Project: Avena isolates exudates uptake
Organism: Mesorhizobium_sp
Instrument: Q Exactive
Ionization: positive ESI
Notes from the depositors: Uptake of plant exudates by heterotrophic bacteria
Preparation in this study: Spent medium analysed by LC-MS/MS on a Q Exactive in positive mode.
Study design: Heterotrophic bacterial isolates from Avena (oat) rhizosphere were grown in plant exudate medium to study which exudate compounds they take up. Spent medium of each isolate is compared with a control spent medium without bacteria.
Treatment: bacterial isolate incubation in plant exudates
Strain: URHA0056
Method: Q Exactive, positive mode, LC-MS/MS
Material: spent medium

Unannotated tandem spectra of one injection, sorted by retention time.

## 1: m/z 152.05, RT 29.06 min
58.066 118 | 59.074 177 | 152.048 999

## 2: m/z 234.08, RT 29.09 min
112.074 79 | 128.954 999 | 144.994 723 | 205.123 86 | 224.144 62 | 234.076 884

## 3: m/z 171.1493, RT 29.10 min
72.045 265 | 83.087 53 | 89.072 498 | 171.150 999

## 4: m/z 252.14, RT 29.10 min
59.050 70 | 69.035 65 | 98.985 999 | 104.108 486 | 132.102 43 | 174.993 53 | 223.979 147 | 233.117 53 | 241.988 500

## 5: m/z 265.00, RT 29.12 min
223.977 443 | 241.988 999 | 256.004 288

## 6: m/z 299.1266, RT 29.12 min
130.939 463 | 153.014 71 | 187.002 999 | 243.065 194

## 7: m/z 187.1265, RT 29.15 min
83.087 145 | 88.023 999 | 105.049 50 | 128.954 78 | 130.939 53 | 142.069 49 | 163.019 265 | 181.030 218 | 187.127 937

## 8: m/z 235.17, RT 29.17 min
73.088 14 | 128.954 329 | 144.994 62 | 179.107 57 | 235.170 999

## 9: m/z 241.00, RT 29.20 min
92.903 54 | 111.882 59 | 129.132 54 | 194.236 60 | 213.993 999 | 223.978 492 | 232.004 583

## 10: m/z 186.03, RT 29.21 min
88.022 398 | 163.019 958 | 181.029 999

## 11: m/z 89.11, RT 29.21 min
70.066 999 | 71.070 115 | 72.045 681 | 72.082 878

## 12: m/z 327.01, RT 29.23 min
98.985 999 | 174.993 494 | 251.001 189

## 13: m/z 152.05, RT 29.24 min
58.066 117 | 59.074 157 | 152.048 999

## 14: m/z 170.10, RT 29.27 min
72.045 342 | 83.086 37 | 89.072 629 | 114.962 29 | 170.097 999

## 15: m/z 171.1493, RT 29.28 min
72.045 255 | 83.086 59 | 89.072 533 | 171.150 999

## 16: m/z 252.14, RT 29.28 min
69.034 57 | 98.985 999 | 104.108 654 | 132.103 41 | 134.075 44 | 223.977 225 | 241.988 447

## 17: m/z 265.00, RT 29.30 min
223.978 480 | 241.988 999 | 256.004 325

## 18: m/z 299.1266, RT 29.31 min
88.871 48 | 107.932 41 | 130.939 447 | 153.014 81 | 187.002 999 | 243.064 109 | 269.052 55

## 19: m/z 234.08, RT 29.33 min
88.023 236 | 110.041 59 | 111.899 52 | 112.074 105 | 128.954 999 | 144.994 578 | 149.061 69 | 183.922 54 | 205.122 62 | 234.076 653

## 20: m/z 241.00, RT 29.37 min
212.894 90 | 213.993 999 | 223.979 754 | 232.004 919

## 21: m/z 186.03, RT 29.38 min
83.087 47 | 88.023 371 | 163.019 855 | 181.029 999

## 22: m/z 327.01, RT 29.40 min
98.985 999 | 128.954 42 | 174.993 546 | 251.001 207

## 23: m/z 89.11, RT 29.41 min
70.066 999 | 71.070 125 | 72.045 766 | 72.082 894

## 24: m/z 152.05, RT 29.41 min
58.066 155 | 59.074 186 | 83.066 8 | 152.048 999

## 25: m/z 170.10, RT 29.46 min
72.045 346 | 83.087 32 | 89.072 773 | 170.097 999

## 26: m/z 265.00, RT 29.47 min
223.978 392 | 241.988 999 | 256.004 302

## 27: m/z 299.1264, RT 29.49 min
125.999 43 | 130.939 509 | 144.041 46 | 153.014 54 | 187.002 999 | 243.065 172

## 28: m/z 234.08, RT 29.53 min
57.071 53 | 88.022 64 | 128.954 999 | 144.994 701 | 149.060 101 | 156.811 47 | 163.004 57 | 205.123 106 | 234.076 773

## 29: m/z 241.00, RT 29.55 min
181.959 73 | 213.993 999 | 223.977 608 | 232.004 656

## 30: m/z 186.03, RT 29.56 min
88.022 370 | 121.008 43 | 139.018 42 | 163.019 973 | 181.029 999

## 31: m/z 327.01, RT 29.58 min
98.985 999 | 128.954 51 | 174.993 533 | 251.001 154

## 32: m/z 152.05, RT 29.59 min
58.066 151 | 59.074 181 | 152.048 999

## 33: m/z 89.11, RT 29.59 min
70.066 999 | 71.069 106 | 72.045 663 | 72.082 914

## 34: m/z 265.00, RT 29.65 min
223.977 468 | 241.988 999 | 256.004 309

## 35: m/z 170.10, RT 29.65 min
72.045 299 | 83.086 88 | 89.072 646 | 93.058 30 | 114.961 29 | 170.097 999

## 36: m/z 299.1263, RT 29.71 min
130.939 464 | 153.014 59 | 187.002 999 | 243.064 143

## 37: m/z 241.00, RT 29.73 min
172.032 78 | 213.993 999 | 223.978 741 | 232.004 876 | 234.798 87

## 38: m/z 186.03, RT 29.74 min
83.086 67 | 88.022 390 | 121.008 50 | 139.019 64 | 163.019 999 | 181.029 980

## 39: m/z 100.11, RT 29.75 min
55.055 453 | 56.966 247 | 59.061 561 | 71.953 192 | 83.086 999 | 94.920 42 | 100.113 227

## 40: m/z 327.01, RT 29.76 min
98.985 999 | 174.993 420 | 251.001 124

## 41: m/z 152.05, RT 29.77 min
58.066 132 | 59.074 169 | 81.929 8 | 89.061 12 | 123.036 8 | 152.048 999

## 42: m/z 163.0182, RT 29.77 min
105.034 766 | 120.907 84 | 139.018 112 | 140.084 81 | 163.019 999

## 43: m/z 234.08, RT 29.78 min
72.929 59 | 87.902 59 | 88.022 97 | 112.074 60 | 128.954 999 | 144.994 573 | 149.060 90 | 179.107 100 | 234.077 925

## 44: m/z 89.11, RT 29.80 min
70.066 999 | 71.069 102 | 72.045 696 | 72.082 832

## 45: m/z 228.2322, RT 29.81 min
83.086 57 | 97.971 23 | 128.954 100 | 129.055 34 | 135.987 25 | 228.233 999

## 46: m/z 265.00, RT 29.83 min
223.977 409 | 241.988 999 | 256.004 285

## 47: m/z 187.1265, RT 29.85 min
83.087 161 | 88.022 938 | 105.049 65 | 128.954 81 | 130.939 79 | 142.069 54 | 163.019 307 | 181.030 254 | 182.032 69 | 187.127 999

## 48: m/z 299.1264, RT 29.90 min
114.962 46 | 130.939 463 | 153.014 62 | 187.002 999 | 212.898 51 | 243.064 205

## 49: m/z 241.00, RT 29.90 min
68.034 50 | 103.875 66 | 197.080 65 | 213.993 999 | 223.977 659 | 232.004 701

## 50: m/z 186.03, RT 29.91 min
83.086 46 | 88.022 381 | 130.939 45 | 163.019 909 | 181.029 999

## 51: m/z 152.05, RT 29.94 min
58.066 128 | 59.074 180 | 93.071 10 | 152.048 999

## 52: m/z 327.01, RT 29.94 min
98.985 999 | 128.954 49 | 174.993 439 | 251.001 204

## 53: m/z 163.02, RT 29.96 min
65.016 62 | 75.878 70 | 103.974 71 | 105.034 838 | 136.950 102 | 139.019 124 | 163.019 999

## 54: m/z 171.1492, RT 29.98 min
72.045 266 | 83.087 51 | 89.072 537 | 171.150 999

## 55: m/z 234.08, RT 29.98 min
77.876 50 | 88.023 72 | 112.074 101 | 128.954 999 | 144.993 757 | 149.060 86 | 179.107 63 | 234.076 831

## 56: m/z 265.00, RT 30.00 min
223.978 465 | 241.988 999 | 256.004 369

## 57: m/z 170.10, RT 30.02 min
72.045 315 | 83.086 29 | 89.072 703 | 170.097 999

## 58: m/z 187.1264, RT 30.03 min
83.086 131 | 88.022 984 | 128.954 72 | 130.939 55 | 142.069 51 | 163.019 261 | 181.029 258 | 187.127 999

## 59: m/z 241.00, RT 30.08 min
50.898 61 | 58.047 63 | 104.080 82 | 213.993 999 | 223.978 592 | 232.004 647

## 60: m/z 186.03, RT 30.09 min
83.086 51 | 88.022 322 | 128.954 57 | 139.019 52 | 163.019 973 | 181.029 999
